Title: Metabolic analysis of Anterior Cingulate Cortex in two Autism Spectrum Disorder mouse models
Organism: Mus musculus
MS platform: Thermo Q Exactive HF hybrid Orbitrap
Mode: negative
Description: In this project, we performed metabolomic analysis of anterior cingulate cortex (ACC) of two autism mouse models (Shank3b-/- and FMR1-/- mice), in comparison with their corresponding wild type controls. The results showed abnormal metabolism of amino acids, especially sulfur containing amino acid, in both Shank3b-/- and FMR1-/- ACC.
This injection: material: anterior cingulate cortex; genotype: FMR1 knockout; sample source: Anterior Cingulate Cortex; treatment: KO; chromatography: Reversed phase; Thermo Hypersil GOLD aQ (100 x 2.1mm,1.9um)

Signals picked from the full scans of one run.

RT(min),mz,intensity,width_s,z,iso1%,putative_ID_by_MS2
14.85,473.2837,1.0e7,4,1,32,C28H42O4P-
14.85,750.5675,6.6e6,5,1,46,
14.85,528.3107,5.9e6,4,1,31,LPE 22:4; C27H48NO7P [M-H]-
14.85,299.2600,2.6e6,5,1,17,
14.87,255.1639,1.2e7,6,-,-,
14.88,305.2491,2.4e8,5,1,21,
14.88,544.4662,1.3e6,6,-,-,
14.89,309.2423,1.4e6,7,-,-,
14.90,577.4337,2.7e6,5,1,50,
14.90,316.2554,1.8e6,6,-,-,
14.90,432.1939,1.8e6,6,-,-,
14.90,641.4648,1.4e6,6,-,-,
14.90,255.2329,2.9e9,5,1,17,
14.90,591.4495,2.4e7,6,1,45,
14.90,776.5834,1.6e7,4,1,50,
14.90,511.4743,1.2e7,5,1,40,
14.90,317.2508,6.8e6,6,1,19,
14.90,533.4561,6.3e6,5,1,33,C32H62NaO4-
14.90,337.2367,5.9e6,6,1,25,
14.90,361.2578,5.6e6,6,1,17,
14.90,803.6466,3.5e6,5,1,64,
14.90,256.6629,3.2e6,6,-,-,
14.90,253.8155,3.1e6,6,-,-,
14.90,360.2614,2.6e6,6,-,-,
14.90,436.2844,2.4e6,4,1,27,C21H43NO6P-
14.90,506.3261,2.2e6,6,1,33,
14.90,649.4735,1.9e6,5,1,42,
14.90,256.4670,1.6e6,3,-,-,
14.90,431.1959,1.6e6,7,-,-,
14.90,254.0078,1.5e6,3,-,-,
14.91,543.4633,3.1e6,6,-,-,
14.91,302.2915,2.1e6,3,-,-,
14.91,881.6232,1.9e6,5,1,62,
14.91,628.4147,1.4e6,5,1,53,
14.92,580.3632,3.3e7,6,1,33,C28H55NO9P-
14.94,435.2528,1.7e6,5,-,-,
14.95,293.2494,1.6e6,4,-,-,
14.95,384.3126,1.4e6,4,-,-,
14.95,747.5209,1.4e6,22,-,-,PG 34:1; C40H77O10P [M-H]-
14.96,802.5993,2.7e6,5,1,53,
14.96,836.5381,1.7e6,28,1,30,
14.98,395.2297,2.7e7,21,1,24,C18H35O9-
14.98,355.2649,8.6e6,5,1,29,
14.98,389.2917,3.8e6,4,1,24,
14.99,280.2650,5.2e6,6,-,-,
14.99,453.2541,2.1e6,57,-,-,
14.99,429.1961,1.7e6,5,-,-,
14.99,611.5267,1.3e6,4,-,-,
15.01,617.4652,1.1e7,7,1,44,
15.01,282.6832,1.5e6,7,-,-,
15.01,458.2098,1.4e6,7,-,-,
15.02,381.1745,1.2e7,4,1,24,
15.02,585.4876,7.1e6,6,1,45,C36H66NaO4-
15.02,218.0316,5.9e6,6,-,-,
15.02,219.0277,4.9e6,6,-,-,
15.02,415.2653,4.5e6,5,1,23,
15.02,217.0351,3.7e6,6,-,-,
15.02,414.2694,3.6e6,4,-,-,
15.02,262.0388,3.3e6,6,-,-,
15.02,220.0273,2.9e6,6,-,-,
15.02,263.0348,2.3e6,6,-,-,
15.02,279.6133,2.2e6,5,-,-,
15.02,282.8982,2.1e6,5,-,-,
15.02,462.3005,2.1e6,6,1,33,C23H46NO6P [M-H]-
15.02,261.0417,2.1e6,5,-,-,
15.02,221.0233,2.0e6,7,-,-,
15.02,302.2927,1.6e6,3,-,-,
15.03,281.2485,2.7e9,6,1,20,
15.03,563.5055,1.6e7,5,1,40,
15.03,363.2525,5.5e6,7,1,23,
15.03,902.6835,1.5e6,5,1,76,
15.03,232.0477,1.5e6,4,-,-,
15.04,834.5316,1.1e7,28,1,50,PS 40:6; C46H78NO10P [M-H]-
15.04,387.2733,4.3e6,8,-,-,
15.04,343.2666,3.9e6,7,1,20,
15.04,365.2375,3.5e6,6,1,24,
15.04,829.6624,2.1e6,7,1,64,
15.04,335.2571,1.7e6,7,-,-,
15.04,603.4496,1.6e6,7,1,51,
15.05,885.5523,4.8e6,25,-,-,PI 38:4; C47H83O13P [M-H]-
15.05,386.2769,2.3e6,7,-,-,
15.05,279.8251,1.3e6,7,-,-,
15.07,635.5034,1.3e6,4,1,45,
15.07,331.2648,2.9e8,4,1,24,C22H35O2-
15.07,599.3217,1.3e7,5,1,32,LPI 18:0; C27H53O12P [M-H]-
15.09,640.3485,3.8e6,6,1,27,
15.09,886.5557,2.7e6,21,1,31,
15.09,437.2897,1.6e6,4,-,-,
15.10,748.5303,3.0e6,12,1,48,C43H76NO7P [M-H]-
15.13,524.3005,9.7e6,7,1,27,LPS 18:0; C24H48NO9P [M-H]-
15.16,269.2492,2.3e7,8,1,17,
15.16,480.3107,9.1e6,5,1,25,
15.16,409.2640,1.7e6,6,1,25,
15.20,307.2649,4.4e7,6,1,23,
15.24,243.2154,2.4e6,15,1,13,
15.26,343.1410,2.5e6,13,1,25,
15.26,357.2807,2.5e6,7,1,26,
15.29,295.2650,7.4e6,7,1,20,
15.31,582.3790,1.0e7,7,1,33,
15.37,333.2808,3.5e6,8,1,24,
15.39,790.5415,2.0e7,9,1,52,C45H78NO8P [M-H]-
15.39,283.1743,3.6e6,8,-,-,
15.42,283.2643,7.3e8,7,1,20,
15.42,389.2893,3.4e6,6,1,21,
15.42,365.2680,2.3e6,7,1,19,
15.42,567.5369,1.9e6,5,1,43,
15.42,831.6780,1.9e6,6,1,64,
15.42,388.2933,1.8e6,6,-,-,
15.42,624.5589,1.4e6,10,1,47,
15.43,345.2824,2.1e6,7,1,21,
15.46,115.9211,1.5e7,69,-,-,
15.46,417.3234,2.9e6,5,1,22,
15.50,308.2967,1.4e6,6,1,21,
15.51,359.2963,3.7e6,6,1,27,
15.51,842.5943,1.5e6,29,1,50,
15.53,716.5258,2.5e6,9,1,44,PE 34:1; C39H76NO8P [M-H]-
15.54,309.2804,7.1e7,7,1,22,
15.56,786.5318,1.4e6,27,1,46,PS 36:2; C42H78NO10P [M-H]-
15.62,160.9360,3.4e6,29,-,-,
15.75,766.5411,1.2e7,8,1,47,
15.81,789.6153,5.7e6,10,1,48,C43H86N2O8P-
15.88,792.5774,2.1e7,13,1,48,
15.89,808.5736,2.3e6,13,1,49,
15.91,742.5417,2.1e6,10,1,47,
15.96,892.6101,4.7e6,10,1,56,C48H84NO8P [M+CH3COO]-
15.99,311.2964,2.3e6,7,1,21,
16.05,685.4043,3.4e6,70,1,52,
16.10,625.3830,2.8e6,72,1,48,
16.10,413.1863,1.7e6,29,1,26,
16.11,818.5924,5.6e7,14,1,49,
16.11,607.4265,1.0e7,74,1,45,C32H63O8S-
16.11,834.5891,6.4e6,15,1,50,
16.11,337.3120,4.1e6,8,1,24,
16.11,639.3986,2.5e6,26,1,48,
16.11,673.4831,2.4e6,15,1,45,
16.11,804.5786,1.5e6,14,1,52,
16.11,427.2019,1.4e6,26,1,27,
16.13,335.2087,9.1e6,37,1,19,
16.16,547.4052,2.9e6,34,1,43,
16.16,609.4273,1.7e6,72,1,32,
16.18,762.5100,1.4e6,6,1,47,PE 38:6; C43H74NO8P [M-H]-
16.19,774.5467,6.4e6,8,1,52,
16.21,750.5468,1.4e6,9,1,47,
16.22,123.0124,1.8e6,59,-,-,C3H7O3S-
16.29,868.6102,6.4e6,13,1,53,PC 38:4; C46H84NO8P [M+CH3COO]-
16.30,846.6244,2.6e6,22,1,51,PC 36:1; C44H86NO8P [M+CH3COO]-
16.37,700.5312,2.2e6,8,1,42,C39H76NO7P [M-H]-
16.46,844.6098,5.8e6,16,1,53,PC 36:2; C44H84NO8P [M+CH3COO]-
16.48,776.5623,1.4e6,9,1,52,
16.50,750.5467,3.5e6,8,1,46,C43H78NO7P [M-H]-
16.57,160.9360,2.4e6,22,-,-,
16.64,726.5468,2.0e6,11,1,44,C41H77NO7P-
16.88,205.0871,1.6e6,12,1,4,
16.91,141.0174,4.6e6,11,-,-,
16.92,131.0140,1.8e6,10,-,-,
